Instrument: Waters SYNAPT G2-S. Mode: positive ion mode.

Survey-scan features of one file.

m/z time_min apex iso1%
272.091 2.35 1.0e4 -
243.132 2.35 1.0e4 -
248.088 2.35 9.6e3 -
467.184 2.35 8.9e3 -
180.064 2.35 7.2e3 -
263.087 2.35 7.0e3 -
301.114 2.35 6.9e3 -
251.137 2.35 6.7e3 -
309.129 2.35 5.6e3 -
311.144 2.35 4.0e3 -
328.116 2.35 3.6e3 -
231.111 2.35 3.5e3 -
385.107 2.35 3.0e3 -
315.132 2.35 2.5e3 -
292.155 2.43 2.0e5 -
274.066 2.43 1.3e4 -
326.193 2.43 7.1e3 -
281.097 2.43 6.8e3 -
395.127 2.43 4.2e3 -
278.139 2.43 3.4e3 -
204.100 2.43 3.2e3 -
339.102 2.43 3.1e3 -
223.057 2.43 3.1e3 -
139.074 2.43 2.9e3 -
249.072 2.43 2.5e3 -
294.167 2.49 8.5e3 -
316.209 2.49 8.0e3 -
346.219 2.49 5.1e3 -
441.168 2.49 3.2e3 -
269.133 2.49 2.9e3 -
131.050 2.49 2.3e3 -
225.108 2.57 2.4e5 -
302.193 2.57 3.7e4 17
135.043 2.57 2.7e4 -
381.113 2.57 1.7e4 20
239.087 2.57 1.5e4 -
146.059 2.57 1.4e4 -
149.095 2.57 1.3e4 -
249.109 2.57 8.7e3 -
383.127 2.57 8.1e3 26
243.118 2.57 7.2e3 -
367.132 2.57 6.0e3 -
205.084 2.57 5.6e3 -
167.105 2.57 4.8e3 -
235.129 2.57 4.1e3 -
121.100 2.57 3.7e3 -
107.085 2.57 3.5e3 -
279.083 2.57 3.3e3 -
131.085 2.57 3.2e3 -
371.128 2.57 2.7e3 -
369.148 2.63 7.9e4 -
374.081 2.63 5.6e4 17
211.142 2.63 3.9e4 -
334.089 2.63 1.2e4 -
306.095 2.63 4.9e3 -
427.154 2.63 4.5e3 -
193.120 2.63 3.8e3 -
411.122 2.63 2.8e3 -
355.097 2.63 2.5e3 -
377.080 2.63 2.4e3 -
251.124 2.63 2.2e3 -
328.209 2.69 1.3e4 -
288.082 2.69 1.1e4 -
273.128 2.69 8.6e3 -
297.142 2.69 7.8e3 -
387.122 2.69 5.8e3 -
241.103 2.69 3.7e3 -
235.167 2.77 6.7e4 -
451.189 2.77 2.9e4 21
177.126 2.77 2.1e4 -
199.020 2.77 1.7e4 -
411.197 2.77 1.3e4 -
429.207 2.77 1.0e4 -
237.072 2.77 7.6e3 -
105.033 2.77 5.8e3 -
217.157 2.77 5.7e3 -
239.124 2.82 1.1e4 -
249.108 2.82 5.5e3 -
307.113 2.82 3.1e3 -
300.178 2.82 2.9e3 -
344.204 2.90 3.3e4 18
305.108 2.90 2.9e4 -
397.107 2.90 8.2e3 -
137.059 2.90 6.3e3 -
221.077 2.90 5.9e3 -
235.093 2.90 3.9e3 -
266.101 2.90 3.2e3 -
109.064 2.90 2.5e3 -
399.122 2.96 1.6e4 18
227.124 2.96 7.3e3 -
230.076 2.96 4.9e3 -
149.059 2.96 4.8e3 -
425.137 2.96 4.3e3 -
265.103 2.96 4.2e3 -
407.091 2.96 3.7e3 -
427.190 2.96 3.4e3 -
453.204 2.96 2.8e3 -
316.209 3.04 1.3e4 -
209.077 3.04 9.2e3 -
123.080 3.04 7.5e3 -
151.074 3.04 6.0e3 -
120.080 3.04 4.7e3 -
323.152 3.04 3.1e3 -
461.101 3.04 2.3e3 -
521.230 3.10 6.2e3 -
287.198 3.10 5.3e3 -
291.128 3.10 5.1e3 -
207.099 3.10 3.5e3 -
399.162 3.10 2.6e3 -
269.147 3.10 2.4e3 -
191.069 3.16 5.9e4 -
288.082 3.16 1.3e4 -
330.225 3.16 1.1e4 -
163.074 3.16 6.4e3 -
209.114 3.16 4.7e3 -
217.157 3.16 4.6e3 -
449.174 3.16 4.0e3 -
304.209 3.24 6.5e4 -
463.153 3.24 1.2e4 24
387.159 3.24 9.6e3 -
247.131 3.24 4.7e3 -
346.219 3.24 4.5e3 -
229.120 3.24 4.4e3 -
188.069 3.24 3.9e3 -
311.144 3.24 3.1e3 -
260.088 3.24 3.1e3 -
130.064 3.24 2.8e3 -
293.134 3.24 2.6e3 -
239.087 3.24 2.5e3 -
345.149 3.30 6.6e4 -
272.184 3.30 2.9e4 -
483.143 3.30 6.1e3 -
273.165 3.30 3.2e3 -
385.143 3.38 1.1e4 20
284.183 3.38 1.0e4 -
269.134 3.38 5.8e3 -
287.144 3.38 3.1e3 -
221.077 3.43 1.7e4 -
181.085 3.43 1.4e4 -
135.080 3.43 8.0e3 -
135.043 3.43 4.3e3 -
243.059 3.43 4.3e3 -
429.182 3.43 2.8e3 -
371.164 3.43 2.4e3 -
411.195 3.51 1.2e4 21
462.229 3.51 9.8e3 -
330.134 3.51 7.6e3 -
225.109 3.51 5.5e3 -
177.163 3.51 4.3e3 -
407.092 3.51 3.1e3 -
170.059 3.57 2.7e5 -
332.240 3.57 3.1e4 17
115.053 3.57 1.0e4 -
391.095 3.57 3.1e3 -
285.185 3.57 2.7e3 -
267.119 3.63 5.1e3 21
151.074 3.63 3.5e3 -
199.020 3.63 3.1e3 -
231.134 3.63 2.9e3 -
471.215 3.63 2.3e3 -
130.064 3.71 2.1e4 -
302.194 3.71 1.7e4 -
328.209 3.71 6.3e3 -
358.219 3.71 2.8e3 -
383.128 3.77 4.8e4 16
301.159 3.77 7.0e3 -
207.098 3.77 5.1e3 -
473.194 3.77 4.9e3 -
326.193 3.77 3.0e3 -
483.142 3.84 1.6e4 21
449.137 3.84 1.5e4 -
425.140 3.84 9.3e3 22
103.054 3.84 7.8e3 -
481.127 3.84 4.8e3 -
233.115 3.84 4.5e3 -
407.129 3.84 4.3e3 26
193.120 3.84 3.4e3 -
443.150 3.84 3.4e3 -
137.059 3.84 2.4e3 -
251.124 3.84 2.4e3 -
249.109 3.84 2.3e3 -
185.114 3.90 9.3e3 -
354.224 3.90 7.5e3 -
273.074 3.90 3.8e3 -
397.143 3.90 2.9e3 -
311.145 3.98 2.8e3 -
331.170 4.04 4.8e3 11
509.158 4.10 7.8e3 -
358.219 4.10 3.6e3 -
265.103 4.10 3.2e3 -
161.058 4.10 2.6e3 -
287.198 4.18 4.1e3 -
409.143 4.18 2.5e3 27
473.194 4.18 2.3e3 40
505.235 4.23 3.2e4 -
274.199 4.23 3.1e4 -
215.126 4.23 2.4e3 -
271.163 4.31 2.0e5 -
130.049 4.31 3.9e4 -
519.215 4.31 3.7e4 -
